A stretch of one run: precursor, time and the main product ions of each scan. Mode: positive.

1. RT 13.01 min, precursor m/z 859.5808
mass/charge: 93.070, 411.362, 423.359, 425.372, 429.250, 435.375, 437.390, 446.246, 447.243, 449.377, 581.293, 583.309, 797.531, 798.546, 800.524, 823.557, 841.563, 842.564, 843.572, 844.554, 845.577, 855.193, 856.216, 857.205, 857.470, 857.594, 857.699, 859.576
RA: 6, 9, 7, 7, 6, 6, 6, 45, 15, 6, 9, 8, 7, 9, 8, 13, 96, 80, 27, 9, 9, 7, 12, 12, 8, 13, 15, 100

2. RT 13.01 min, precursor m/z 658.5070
mass/charge: 133.064, 135.042, 146.119, 150.128, 151.076, 161.062, 179.070, 189.059, 197.080, 207.067, 225.078, 226.079, 265.069, 355.212, 377.195, 434.251, 437.210, 467.338, 468.337, 489.321, 490.324, 546.374, 549.341, 601.447, 602.445, 655.499, 656.487, 658.501
RA: 8, 5, 11, 5, 6, 16, 26, 13, 8, 24, 100, 8, 6, 6, 21, 8, 12, 6, 5, 32, 10, 12, 15, 33, 10, 9, 17, 49

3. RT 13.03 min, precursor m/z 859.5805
mass/charge: 146.118, 299.178, 420.236, 423.359, 425.387, 446.242, 447.246, 448.253, 461.375, 469.346, 471.257, 539.294, 551.262, 582.273, 797.537, 798.542, 823.561, 824.557, 841.562, 842.564, 843.556, 844.556, 845.546, 856.558, 857.531, 857.585, 857.683, 859.572
RA: 7, 4, 3, 4, 3, 29, 8, 3, 3, 4, 3, 3, 3, 3, 4, 8, 5, 3, 66, 46, 19, 5, 3, 4, 4, 6, 3, 100

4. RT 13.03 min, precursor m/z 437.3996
mass/charge: 149.133, 177.159, 363.359, 434.355, 435.182, 435.364
RA: 10, 7, 11, 7, 11, 100

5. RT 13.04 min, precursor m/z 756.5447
mass/charge: 103.905, 123.092, 128.105, 135.037, 146.114, 228.141, 246.144, 274.143, 284.126, 292.157, 302.142, 303.144, 305.154, 317.175, 320.149, 321.153, 323.308, 584.394, 585.398, 587.466, 644.419, 645.408, 696.511, 697.519, 742.129, 754.533, 754.644, 756.537
RA: 4, 4, 3, 4, 4, 6, 4, 5, 5, 9, 8, 5, 4, 3, 27, 5, 3, 11, 6, 4, 9, 4, 17, 4, 3, 4, 5, 100

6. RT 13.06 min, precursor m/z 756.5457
mass/charge: 122.098, 146.115, 228.138, 246.147, 256.133, 257.135, 274.145, 292.153, 302.137, 317.171, 320.148, 321.151, 360.143, 472.267, 501.316, 532.283, 584.388, 585.395, 644.412, 645.411, 646.417, 696.513, 697.518, 753.505, 754.492, 754.599, 754.694, 756.537
RA: 3, 5, 4, 7, 13, 4, 12, 6, 5, 3, 35, 8, 7, 9, 4, 3, 18, 7, 15, 6, 3, 16, 9, 4, 3, 5, 4, 100

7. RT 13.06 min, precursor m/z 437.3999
mass/charge: 155.185, 214.123, 217.193, 434.344, 435.179, 435.210, 435.364, 437.395
RA: 5, 5, 4, 4, 7, 9, 58, 100

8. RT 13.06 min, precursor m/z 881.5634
mass/charge: 146.115, 246.223, 311.285, 399.093, 433.346, 435.361, 459.352, 460.385, 467.422, 470.441, 523.296, 551.295, 577.314, 578.318, 591.256, 594.324, 595.328, 596.328, 597.327, 838.540, 863.554, 865.547, 866.562, 877.534, 878.554, 879.483, 879.547, 881.554
RA: 11, 6, 8, 6, 7, 7, 7, 7, 7, 6, 7, 8, 10, 6, 5, 36, 58, 36, 10, 7, 5, 15, 11, 6, 6, 6, 7, 100

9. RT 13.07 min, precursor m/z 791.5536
mass/charge: 146.117, 158.122, 309.129, 321.291, 423.351, 512.210, 535.365, 542.492, 747.514, 747.575, 771.585, 773.541, 773.636, 775.549, 788.603, 789.448, 789.511, 789.590, 791.544
RA: 21, 7, 5, 7, 5, 7, 5, 5, 6, 7, 8, 5, 7, 6, 5, 7, 8, 12, 100

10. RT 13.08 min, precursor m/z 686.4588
mass/charge: 100.049, 108.081, 123.097, 135.118, 146.118, 166.162, 232.170, 249.218, 296.215, 297.224, 394.230, 430.212, 431.216, 432.209, 433.215, 629.336, 669.553, 671.559, 672.543, 682.536, 682.634, 683.315, 683.495, 684.470, 684.512, 684.553, 684.643, 686.451
RA: 3, 4, 3, 4, 14, 3, 3, 3, 4, 4, 5, 61, 22, 30, 10, 4, 3, 4, 3, 3, 4, 4, 9, 4, 8, 6, 8, 100

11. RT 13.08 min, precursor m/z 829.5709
mass/charge: 146.118, 152.081, 213.016, 215.105, 239.088, 413.387, 420.355, 421.353, 423.368, 433.337, 437.373, 535.264, 553.292, 556.240, 575.361, 581.303, 608.346, 624.325, 625.332, 687.577, 714.642, 719.458, 786.491, 816.537, 825.589, 827.444, 827.545, 827.616
RA: 73, 57, 57, 59, 66, 96, 38, 42, 67, 51, 57, 72, 69, 57, 72, 49, 38, 46, 70, 41, 58, 55, 39, 59, 69, 60, 100, 76

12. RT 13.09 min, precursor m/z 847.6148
mass/charge: 147.121, 398.354, 399.353, 413.389, 414.377, 437.375, 445.339, 450.377, 465.413, 493.291, 503.250, 504.255, 505.252, 522.256, 565.236, 566.257, 595.325, 624.518, 671.458, 801.577, 815.551, 827.587, 828.591, 843.556, 844.540, 844.586, 845.460, 845.591
RA: 10, 6, 5, 5, 5, 8, 5, 5, 4, 5, 8, 9, 6, 4, 9, 14, 5, 4, 8, 5, 5, 11, 7, 19, 15, 9, 7, 100

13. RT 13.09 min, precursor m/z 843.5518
mass/charge: 291.198, 318.163, 328.152, 409.348, 437.250, 447.353, 503.242, 504.239, 547.463, 551.267, 552.265, 553.701, 565.243, 585.426, 595.341, 762.699, 782.554, 784.588, 801.545, 825.533, 827.552, 828.588, 828.743, 839.662, 840.509, 841.542, 841.686, 843.539
RA: 27, 19, 18, 15, 14, 17, 46, 29, 23, 14, 16, 14, 64, 14, 14, 14, 27, 16, 31, 26, 15, 15, 14, 14, 15, 14, 46, 100

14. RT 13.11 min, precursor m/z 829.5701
mass/charge: 146.120, 198.794, 411.360, 413.387, 479.316, 535.256, 536.271, 553.276, 555.252, 581.307, 582.310, 662.475, 719.473, 720.464, 785.527, 797.609, 801.569, 802.570, 813.363, 825.521, 825.692, 826.542, 826.730, 826.786, 827.555, 827.598, 827.635, 829.560
RA: 2, 2, 2, 2, 2, 2, 2, 2, 2, 3, 2, 2, 2, 2, 2, 1, 2, 3, 2, 2, 2, 3, 1, 3, 3, 3, 2, 100

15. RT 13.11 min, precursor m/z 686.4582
mass/charge: 122.095, 146.117, 207.064, 223.145, 252.130, 322.220, 376.198, 394.226, 419.368, 430.208, 431.210, 432.205, 433.213, 479.310, 480.327, 672.437, 678.917, 682.525, 682.640, 683.358, 683.461, 683.520, 683.580, 683.636, 683.684, 684.459, 684.514, 684.631
RA: 22, 45, 15, 10, 15, 12, 12, 19, 16, 100, 36, 47, 14, 13, 24, 10, 14, 18, 15, 11, 29, 32, 16, 16, 12, 33, 37, 24

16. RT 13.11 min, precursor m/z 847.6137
mass/charge: 191.147, 275.175, 279.172, 362.188, 387.254, 404.166, 423.363, 435.364, 449.387, 503.239, 504.254, 565.249, 566.252, 567.251, 595.331, 624.561, 708.356, 784.596, 817.565, 827.587, 828.578, 843.568, 844.537, 844.606, 844.691, 845.588, 845.726, 847.604
RA: 5, 6, 5, 5, 5, 5, 6, 7, 7, 5, 7, 10, 5, 6, 5, 5, 5, 5, 6, 6, 6, 10, 8, 9, 8, 85, 11, 100

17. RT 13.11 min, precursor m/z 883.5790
mass/charge: 123.081, 146.116, 161.104, 217.113, 271.709, 425.372, 454.246, 455.315, 549.258, 551.301, 578.342, 579.332, 591.261, 592.255, 594.320, 595.326, 596.335, 597.334, 608.260, 610.274, 865.559, 866.564, 879.576, 879.675, 880.523, 880.683, 881.556, 881.716
RA: 7, 15, 10, 8, 7, 8, 7, 7, 10, 8, 7, 9, 15, 9, 28, 100, 27, 15, 7, 10, 8, 15, 12, 8, 7, 10, 55, 8

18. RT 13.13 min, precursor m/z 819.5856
mass/charge: 109.106, 131.110, 147.120, 200.138, 313.145, 397.345, 399.360, 409.354, 411.359, 413.381, 423.363, 563.466, 578.425, 747.564, 756.519, 775.554, 776.565, 789.555, 790.545, 791.585, 793.580, 801.569, 802.570, 816.537, 816.618, 817.574, 817.658, 819.580
RA: 2, 1, 1, 1, 1, 1, 1, 2, 2, 1, 2, 1, 1, 1, 1, 4, 4, 2, 1, 2, 1, 7, 6, 2, 2, 7, 2, 100

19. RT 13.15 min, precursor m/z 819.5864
mass/charge: 146.118, 357.065, 378.212, 399.364, 409.347, 421.348, 423.371, 437.375, 490.270, 577.322, 595.332, 596.338, 597.308, 732.502, 773.567, 775.558, 776.561, 777.554, 791.593, 801.568, 802.575, 803.574, 803.897, 804.586, 816.562, 816.626, 817.573, 819.583
RA: 1, 1, 1, 1, 1, 1, 1, 1, 1, 1, 1, 1, 1, 1, 1, 7, 3, 1, 1, 6, 4, 1, 1, 1, 1, 1, 7, 100

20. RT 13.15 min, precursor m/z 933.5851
mass/charge: 305.104, 323.117, 324.119, 341.123, 480.256, 503.246, 504.254, 519.261, 564.245, 565.283, 566.285, 567.268, 568.263, 580.276, 581.243, 595.270, 623.257, 651.260, 653.293, 654.308, 655.287, 759.510, 871.620, 901.547, 929.702, 930.580, 931.639, 933.580
RA: 15, 24, 15, 13, 14, 79, 13, 13, 12, 38, 34, 14, 18, 12, 13, 19, 16, 12, 17, 11, 21, 14, 16, 12, 14, 24, 72, 100

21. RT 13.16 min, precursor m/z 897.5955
mass/charge: 146.117, 285.161, 531.231, 537.217, 559.253, 565.221, 565.253, 566.335, 591.259, 594.087, 597.235, 608.262, 608.339, 609.275, 609.347, 610.353, 616.242, 623.279, 627.324, 825.536, 853.533, 879.583, 885.558, 886.554, 893.553, 894.548, 895.568, 897.593
RA: 24, 13, 18, 14, 17, 18, 17, 15, 25, 13, 14, 12, 25, 22, 53, 26, 17, 14, 16, 51, 31, 17, 94, 13, 13, 25, 25, 100

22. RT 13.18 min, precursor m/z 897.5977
mass/charge: 122.098, 411.366, 446.349, 459.367, 473.238, 478.419, 503.248, 515.248, 531.244, 537.219, 538.233, 563.228, 564.242, 591.270, 594.333, 608.334, 609.273, 609.339, 619.292, 627.314, 825.534, 853.531, 879.579, 880.586, 881.565, 881.606, 885.558, 894.538
RA: 22, 22, 28, 22, 23, 28, 25, 26, 37, 47, 45, 25, 26, 71, 28, 62, 23, 50, 35, 28, 28, 39, 24, 40, 26, 37, 100, 32

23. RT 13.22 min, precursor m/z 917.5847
mass/charge: 518.439, 523.247, 554.251, 555.253, 561.255, 566.253, 578.250, 579.260, 580.262, 581.239, 582.246, 589.249, 591.260, 607.261, 621.268, 622.273, 623.250, 638.273, 639.278, 640.284, 641.262, 642.271, 899.567, 914.687, 914.749, 915.523, 915.568, 917.579
RA: 9, 9, 11, 11, 10, 8, 13, 33, 13, 31, 18, 11, 12, 17, 82, 31, 26, 34, 52, 34, 29, 10, 10, 9, 8, 14, 11, 100

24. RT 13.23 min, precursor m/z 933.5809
mass/charge: 260.097, 499.400, 503.240, 504.249, 519.240, 533.438, 536.237, 538.255, 541.435, 552.278, 565.289, 566.290, 568.264, 579.258, 581.236, 595.254, 596.260, 622.237, 623.251, 624.252, 625.262, 655.280, 656.276, 815.548, 846.561, 901.572, 931.650, 933.569
RA: 10, 8, 14, 11, 11, 10, 8, 9, 9, 10, 22, 10, 19, 16, 12, 29, 16, 11, 31, 16, 9, 25, 14, 10, 11, 13, 27, 100

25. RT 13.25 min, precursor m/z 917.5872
mass/charge: 505.217, 551.262, 554.246, 578.251, 579.256, 580.267, 581.234, 582.232, 583.249, 590.246, 591.252, 609.225, 620.257, 621.267, 622.271, 623.255, 624.250, 625.252, 638.274, 639.280, 640.280, 641.256, 642.259, 899.562, 900.560, 915.553, 915.753, 917.576
RA: 6, 5, 15, 8, 15, 7, 12, 5, 5, 5, 6, 10, 5, 36, 13, 15, 5, 7, 20, 38, 23, 13, 10, 8, 5, 7, 5, 100

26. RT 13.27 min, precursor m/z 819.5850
mass/charge: 432.228, 773.534, 774.534, 775.547, 776.553, 799.551, 800.553, 801.562, 802.567, 817.560, 819.577
RA: 4, 5, 3, 4, 4, 8, 5, 7, 3, 92, 100

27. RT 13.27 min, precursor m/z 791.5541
mass/charge: 146.114, 262.182, 475.281, 507.262, 535.304, 565.283, 577.317, 595.322, 596.330, 689.075, 747.518, 748.521, 749.516, 750.532, 760.844, 763.561, 773.534, 774.542, 775.537, 776.544, 786.242, 787.586, 787.754, 788.628, 789.446, 789.533, 789.701, 791.546
RA: 2, 1, 1, 1, 1, 3, 2, 1, 1, 1, 9, 5, 1, 1, 1, 1, 14, 6, 4, 1, 1, 1, 1, 3, 1, 15, 2, 100

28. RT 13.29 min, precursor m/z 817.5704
mass/charge: 146.122, 283.261, 432.227, 481.259, 522.302, 535.269, 551.300, 577.315, 578.319, 595.328, 745.536, 747.577, 773.538, 774.539, 775.551, 776.561, 789.566, 790.585, 791.593, 799.551, 799.698, 800.558, 801.567, 802.571, 803.559, 815.582, 815.655, 817.565
RA: 1, 1, 1, 1, 1, 1, 1, 2, 1, 2, 1, 1, 6, 4, 4, 3, 1, 1, 1, 8, 1, 4, 4, 3, 1, 1, 1, 100

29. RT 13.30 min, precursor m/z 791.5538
mass/charge: 146.121, 152.919, 255.156, 457.344, 551.304, 559.305, 577.326, 596.322, 599.741, 686.381, 745.525, 747.520, 748.526, 749.516, 749.692, 763.543, 764.565, 765.573, 773.539, 774.541, 775.547, 776.556, 788.610, 789.098, 789.533, 789.703, 789.804, 791.547
RA: 1, 1, 1, 1, 1, 1, 1, 1, 1, 1, 1, 6, 3, 1, 1, 1, 1, 1, 8, 5, 1, 1, 1, 1, 14, 1, 1, 100

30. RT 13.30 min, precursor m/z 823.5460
mass/charge: 121.108, 147.124, 411.370, 432.231, 775.553, 776.556, 801.471, 801.573, 802.570, 819.576, 820.585, 821.588, 823.542
RA: 3, 4, 3, 6, 5, 4, 3, 10, 6, 86, 100, 40, 15

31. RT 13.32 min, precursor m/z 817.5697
mass/charge: 146.120, 399.362, 478.274, 508.272, 536.268, 537.279, 551.309, 577.317, 595.332, 705.509, 745.530, 773.537, 774.541, 775.545, 776.549, 777.542, 789.577, 799.549, 800.554, 801.562, 802.566, 813.541, 813.574, 814.577, 814.863, 815.542, 815.661, 817.563
RA: 3, 2, 1, 1, 1, 1, 1, 2, 2, 1, 1, 6, 7, 3, 2, 1, 2, 6, 5, 4, 2, 1, 1, 2, 1, 2, 2, 100

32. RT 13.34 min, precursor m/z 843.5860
mass/charge: 291.198, 432.231, 447.358, 503.234, 535.261, 551.262, 564.263, 565.277, 566.282, 567.289, 568.272, 569.276, 577.318, 585.455, 595.328, 733.483, 799.553, 800.557, 801.557, 825.569, 826.572, 827.568, 828.578, 829.553, 841.560, 841.637, 841.694, 843.579
RA: 2, 1, 1, 1, 1, 2, 6, 4, 1, 2, 3, 7, 1, 1, 2, 2, 7, 3, 2, 8, 4, 2, 1, 1, 3, 2, 4, 100

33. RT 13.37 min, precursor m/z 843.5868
mass/charge: 235.096, 447.360, 521.302, 551.299, 564.263, 565.268, 566.282, 567.292, 568.266, 569.273, 577.316, 578.314, 595.325, 673.460, 733.478, 740.472, 785.585, 799.548, 800.551, 801.551, 815.579, 825.564, 826.567, 827.568, 839.553, 841.552, 841.680, 843.575
RA: 1, 1, 1, 1, 1, 1, 1, 2, 1, 2, 1, 1, 1, 1, 1, 1, 1, 6, 3, 2, 1, 10, 6, 2, 1, 1, 1, 100

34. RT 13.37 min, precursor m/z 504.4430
mass/charge: 137.138, 184.038, 435.361, 461.373, 502.330, 502.404
RA: 91, 75, 61, 100, 52, 83

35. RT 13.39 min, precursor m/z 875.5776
mass/charge: 146.120, 285.151, 323.106, 414.217, 432.225, 433.227, 503.239, 508.244, 511.273, 552.267, 553.280, 565.235, 565.375, 579.257, 592.290, 595.282, 597.272, 598.274, 601.384, 609.342, 693.490, 814.536, 815.538, 833.554, 857.555, 858.571, 872.616, 873.604
RA: 6, 6, 10, 11, 100, 24, 6, 7, 6, 13, 12, 13, 6, 6, 8, 9, 17, 9, 7, 7, 6, 7, 8, 11, 16, 8, 12, 17

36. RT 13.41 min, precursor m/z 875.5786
mass/charge: 285.154, 305.099, 323.113, 432.226, 433.228, 434.239, 508.240, 537.252, 552.273, 553.280, 565.248, 594.269, 597.266, 598.272, 601.400, 609.307, 609.317, 814.531, 815.562, 816.558, 832.566, 857.552, 858.552, 872.624, 873.606, 873.619, 873.629, 875.570
RA: 9, 9, 11, 39, 19, 6, 7, 10, 21, 16, 7, 7, 24, 17, 6, 8, 8, 7, 8, 7, 7, 10, 8, 13, 8, 9, 11, 100

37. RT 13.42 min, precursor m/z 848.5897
mass/charge: 279.084, 569.275, 673.461, 800.550, 801.561, 826.568, 827.573, 828.565, 843.576, 844.581, 845.587, 846.595, 848.584
RA: 3, 5, 4, 7, 7, 10, 8, 4, 4, 87, 100, 36, 5

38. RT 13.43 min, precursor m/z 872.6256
mass/charge: 241.096, 243.102, 256.157, 277.116, 305.105, 306.106, 323.113, 324.111, 432.228, 433.236, 479.237, 492.251, 504.246, 509.258, 521.258, 552.271, 553.281, 554.276, 592.273, 595.331, 596.264, 597.269, 598.273, 812.606, 816.570, 831.576, 857.561, 872.618
RA: 22, 25, 21, 20, 32, 38, 67, 32, 92, 21, 27, 22, 22, 22, 27, 30, 75, 26, 24, 26, 29, 66, 22, 34, 33, 49, 33, 100

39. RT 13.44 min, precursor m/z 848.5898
mass/charge: 279.085, 297.094, 568.298, 569.275, 673.465, 785.589, 786.600, 800.558, 801.560, 802.562, 826.574, 827.575, 843.576, 844.584, 845.593, 846.605, 848.588
RA: 6, 5, 4, 4, 3, 4, 3, 7, 7, 3, 10, 9, 3, 79, 100, 37, 7

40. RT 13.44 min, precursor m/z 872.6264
mass/charge: 259.100, 277.106, 287.098, 305.100, 323.112, 362.162, 379.169, 432.233, 449.387, 503.252, 552.279, 553.281, 554.290, 555.290, 565.246, 566.252, 595.324, 596.270, 596.337, 597.274, 599.304, 700.471, 761.512, 812.603, 815.561, 816.555, 831.583, 872.620
RA: 22, 13, 19, 37, 40, 15, 17, 18, 17, 23, 16, 54, 26, 15, 15, 16, 35, 27, 16, 51, 13, 22, 16, 21, 41, 18, 20, 100

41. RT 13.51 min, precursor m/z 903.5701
mass/charge: 531.242, 532.240, 547.236, 548.237, 549.246, 559.235, 564.240, 565.247, 566.253, 575.230, 576.234, 591.262, 592.263, 607.257, 608.261, 609.270, 610.272, 624.260, 625.270, 626.271, 627.273, 661.296, 883.540, 884.549, 885.551, 901.550, 901.667, 903.567
RA: 15, 8, 47, 18, 13, 15, 11, 17, 8, 15, 8, 58, 21, 100, 55, 32, 12, 15, 60, 26, 11, 6, 16, 10, 10, 15, 8, 66

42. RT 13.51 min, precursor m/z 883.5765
mass/charge: 146.114, 165.093, 217.105, 449.385, 461.386, 483.392, 485.398, 533.227, 550.250, 565.275, 566.283, 567.286, 568.295, 591.271, 592.302, 593.319, 594.318, 609.267, 610.311, 611.322, 612.326, 613.323, 754.601, 825.610, 841.558, 880.602, 881.595, 883.574
RA: 5, 7, 6, 6, 6, 6, 6, 9, 5, 6, 5, 10, 8, 12, 12, 23, 9, 13, 11, 26, 12, 13, 4, 4, 7, 5, 24, 100

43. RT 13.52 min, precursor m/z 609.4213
mass/charge: 96.042, 108.078, 122.090, 128.106, 146.118, 147.120, 207.183, 212.144, 369.202, 370.211, 441.225, 566.445, 567.239, 567.440, 568.429, 590.527, 606.431, 606.495, 606.600, 607.372, 607.490, 607.609, 609.417
RA: 7, 5, 5, 8, 7, 10, 7, 7, 6, 4, 4, 5, 5, 5, 5, 4, 7, 12, 17, 12, 12, 7, 100

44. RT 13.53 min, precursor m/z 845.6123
mass/charge: 145.065, 207.101, 217.088, 233.078, 261.078, 262.075, 279.089, 280.091, 281.091, 297.100, 566.297, 568.283, 569.273, 570.281, 585.446, 673.466, 733.489, 785.597, 799.559, 802.568, 825.567, 826.574, 827.579, 828.583, 841.698, 842.664, 843.581, 845.606
RA: 3, 3, 4, 3, 3, 3, 10, 5, 3, 5, 3, 3, 6, 3, 3, 7, 6, 7, 6, 3, 6, 3, 4, 3, 3, 9, 45, 100

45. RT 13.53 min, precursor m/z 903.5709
mass/charge: 489.237, 531.240, 547.240, 548.236, 549.265, 559.231, 565.248, 575.235, 576.235, 590.247, 591.264, 592.271, 607.258, 608.263, 609.273, 610.282, 624.256, 625.268, 626.272, 865.538, 866.538, 883.545, 884.548, 885.547, 899.605, 901.563, 901.650, 903.568
RA: 8, 21, 26, 20, 9, 11, 11, 20, 12, 12, 51, 30, 82, 47, 37, 17, 14, 31, 11, 8, 9, 23, 18, 19, 9, 29, 9, 100

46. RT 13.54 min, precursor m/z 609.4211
mass/charge: 122.099, 128.109, 146.116, 339.313, 441.234, 475.240, 551.429, 565.441, 570.483, 571.401, 606.353, 606.416, 606.465, 606.570, 606.605, 607.354, 607.483, 607.596, 609.418
RA: 5, 4, 17, 4, 3, 4, 4, 3, 3, 3, 3, 4, 5, 3, 8, 3, 13, 4, 100

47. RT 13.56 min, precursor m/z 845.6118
mass/charge: 187.073, 233.082, 235.096, 251.090, 261.075, 279.086, 280.090, 291.194, 297.096, 298.104, 417.266, 437.378, 561.333, 562.346, 621.365, 673.462, 674.463, 733.487, 785.585, 786.588, 799.546, 801.568, 817.571, 825.559, 841.687, 842.653, 843.573, 843.681
RA: 11, 15, 17, 19, 13, 100, 15, 12, 44, 20, 11, 11, 12, 12, 10, 36, 14, 33, 38, 22, 10, 11, 11, 15, 11, 35, 73, 38

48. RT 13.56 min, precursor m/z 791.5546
mass/charge: 111.115, 123.094, 128.108, 137.064, 146.117, 203.128, 207.100, 233.082, 235.094, 279.084, 297.099, 317.174, 440.438, 506.280, 617.400, 618.398, 619.396, 677.421, 729.509, 729.583, 730.533, 731.532, 787.598, 788.589, 789.408, 789.546, 789.700, 791.544
RA: 3, 3, 4, 3, 4, 3, 5, 5, 4, 12, 4, 3, 3, 4, 3, 5, 3, 4, 7, 3, 6, 3, 4, 4, 3, 38, 5, 100

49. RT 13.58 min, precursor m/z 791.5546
mass/charge: 146.115, 189.089, 207.097, 208.106, 217.080, 233.080, 235.096, 251.092, 261.074, 279.085, 280.088, 281.093, 297.095, 317.178, 353.162, 505.268, 617.396, 618.397, 678.419, 679.424, 729.519, 730.529, 748.523, 748.620, 763.540, 764.539, 788.608, 789.542
RA: 6, 9, 9, 5, 5, 5, 4, 6, 6, 29, 4, 5, 10, 7, 5, 5, 14, 6, 9, 4, 18, 5, 6, 5, 5, 5, 5, 100

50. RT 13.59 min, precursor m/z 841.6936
mass/charge: 128.111, 146.113, 179.099, 189.091, 217.080, 218.122, 235.099, 247.206, 251.092, 251.218, 279.086, 297.094, 465.238, 469.378, 496.308, 561.341, 568.311, 586.438, 593.348, 673.460, 674.490, 728.507, 733.478, 783.566, 785.579, 801.539, 814.824, 839.512
RA: 15, 20, 15, 26, 17, 14, 22, 13, 13, 16, 100, 62, 13, 13, 16, 18, 14, 21, 14, 33, 16, 15, 38, 13, 13, 20, 14, 24

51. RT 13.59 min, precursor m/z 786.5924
mass/charge: 122.098, 173.079, 177.084, 207.100, 233.077, 235.094, 279.086, 280.100, 281.132, 297.094, 353.158, 491.222, 505.273, 528.324, 595.424, 617.391, 677.415, 678.408, 684.475, 729.521, 730.525, 731.538, 747.511, 782.679, 784.395, 784.558, 784.625, 784.707
RA: 21, 12, 13, 28, 18, 21, 100, 16, 13, 37, 15, 16, 29, 13, 14, 20, 19, 15, 14, 47, 18, 17, 21, 18, 15, 19, 18, 14

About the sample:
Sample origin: Cyanobacteria
Mass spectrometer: maXis
Preparation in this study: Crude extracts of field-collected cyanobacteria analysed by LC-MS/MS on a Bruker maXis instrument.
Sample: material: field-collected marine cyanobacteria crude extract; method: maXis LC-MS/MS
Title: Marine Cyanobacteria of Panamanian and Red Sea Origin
